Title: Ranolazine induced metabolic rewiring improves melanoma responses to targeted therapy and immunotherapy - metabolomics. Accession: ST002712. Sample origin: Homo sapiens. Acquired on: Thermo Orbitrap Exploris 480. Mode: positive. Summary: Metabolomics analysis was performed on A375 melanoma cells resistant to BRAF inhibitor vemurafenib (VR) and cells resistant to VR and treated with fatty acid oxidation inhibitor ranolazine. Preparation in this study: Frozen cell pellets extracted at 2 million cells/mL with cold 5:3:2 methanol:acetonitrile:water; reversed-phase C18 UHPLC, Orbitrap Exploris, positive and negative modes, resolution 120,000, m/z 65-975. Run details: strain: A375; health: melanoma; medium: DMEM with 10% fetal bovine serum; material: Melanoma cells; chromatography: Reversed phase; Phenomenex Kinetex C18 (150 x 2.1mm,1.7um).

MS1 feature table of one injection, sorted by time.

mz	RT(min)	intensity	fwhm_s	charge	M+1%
665.416	3.77	3.1e5	2	1	42
179.093	3.77	2.8e5	2	-	-
217.105	3.77	2.8e5	4	-	-
129.066	3.77	2.0e5	2	-	-
727.453	3.77	2.0e5	4	1	61
127.087	3.77	1.9e5	2	-	-
481.254	3.77	1.7e5	2	-	-
160.074	3.77	1.6e5	2	-	-
152.118	3.77	1.5e5	2	-	-
229.137	3.77	1.5e5	2	-	-
107.967	3.77	1.2e5	1	-	-
192.124	3.77	1.1e5	3	-	-
150.103	3.77	9.9e4	2	-	-
116.107	3.77	9.4e4	2	-	-
179.129	3.77	9.2e4	4	-	-
178.109	3.77	7.2e4	2	-	-
722.474	3.77	6.5e4	3	-	-
152.082	3.77	6.3e4	5	-	-
180.099	3.77	6.3e4	2	-	-
154.097	3.77	6.1e4	8	-	-
322.186	3.77	5.8e4	2	-	-
814.536	3.77	4.9e4	1	-	-
655.432	3.78	6.8e5	1	1	36
750.544	3.78	4.0e5	5	-	-
454.293	3.78	3.6e5	2	1	35
679.432	3.78	3.3e5	2	1	45
766.537	3.78	3.3e5	2	1	62
790.537	3.78	3.0e5	2	1	40
243.942	3.78	2.8e5	1	-	-
436.342	3.78	2.1e5	1	-	-
740.521	3.78	2.0e5	2	1	42
194.115	3.78	1.8e5	2	-	-
610.184	3.78	1.8e5	2	1	50
752.560	3.78	1.7e5	3	-	-
448.290	3.78	1.6e5	1	-	-
71.382	3.78	1.6e5	1	-	-
748.528	3.78	1.3e5	2	1	42
379.917	3.78	1.3e5	1	-	-
812.518	3.78	1.3e5	2	-	-
383.204	3.78	1.3e5	3	-	-
670.468	3.78	1.0e5	1	-	-
746.510	3.78	1.0e5	2	-	-
788.519	3.78	8.9e4	2	-	-
770.062	3.78	8.3e4	2	-	-
354.895	3.78	7.9e4	1	-	-
122.081	3.78	7.9e4	2	-	-
105.043	3.78	7.3e4	2	-	-
320.256	3.78	7.1e4	2	-	-
365.194	3.78	7.1e4	1	-	-
738.544	3.78	6.2e4	2	-	-
717.527	3.78	5.9e4	2	-	-
137.082	3.78	5.6e4	3	-	-
764.559	3.78	5.4e4	3	-	-
157.134	3.78	4.9e4	4	-	-
181.108	3.78	4.3e4	3	-	-
261.149	3.78	4.0e4	2	-	-
112.112	3.78	7.6e5	2	-	-
768.554	3.78	7.3e5	4	1	62
566.889	3.78	7.1e5	1	-	-
216.923	3.78	6.3e5	2	-	-
393.298	3.78	6.0e5	2	1	25
242.925	3.78	5.8e5	1	-	-
118.086	3.78	5.8e5	1	-	-
115.123	3.78	5.0e5	2	-	-
850.555	3.78	4.8e5	2	1	52
634.876	3.78	4.6e5	1	-	-
745.558	3.78	3.4e5	5	-	-
70.593	3.78	3.2e5	1	-	-
194.118	3.78	3.2e5	1	1	20
116.144	3.78	3.1e5	2	-	-
352.898	3.78	3.1e5	1	-	-
420.885	3.78	3.0e5	1	-	-
130.159	3.78	2.9e5	1	-	-
149.023	3.78	2.8e5	4	-	-
795.574	3.78	2.7e5	2	1	74
218.920	3.78	2.6e5	1	-	-
213.142	3.78	2.5e5	2	-	-
702.864	3.78	2.5e5	1	-	-
488.872	3.78	2.4e5	1	-	-
118.123	3.78	2.3e5	1	-	-
158.154	3.78	2.3e5	2	-	-
794.569	3.78	2.3e5	3	-	-
150.128	3.78	2.3e5	3	-	-
378.900	3.78	2.2e5	1	-	-
876.570	3.78	2.1e5	2	1	41
778.537	3.78	1.9e5	2	-	-
122.097	3.78	1.9e5	2	-	-
772.526	3.78	1.8e5	2	1	42
342.264	3.78	1.8e5	1	-	-
446.888	3.78	1.8e5	1	-	-
752.521	3.78	1.7e5	2	1	50
289.177	3.78	1.6e5	1	-	-
783.068	3.78	1.6e5	2	-	-
726.505	3.78	1.6e5	2	1	64
918.542	3.78	1.5e5	1	1	54
248.164	3.78	1.4e5	1	-	-
793.558	3.78	1.4e5	2	-	-
514.875	3.78	1.3e5	1	-	-
310.913	3.78	1.3e5	1	-	-
725.531	3.78	1.3e5	3	-	-
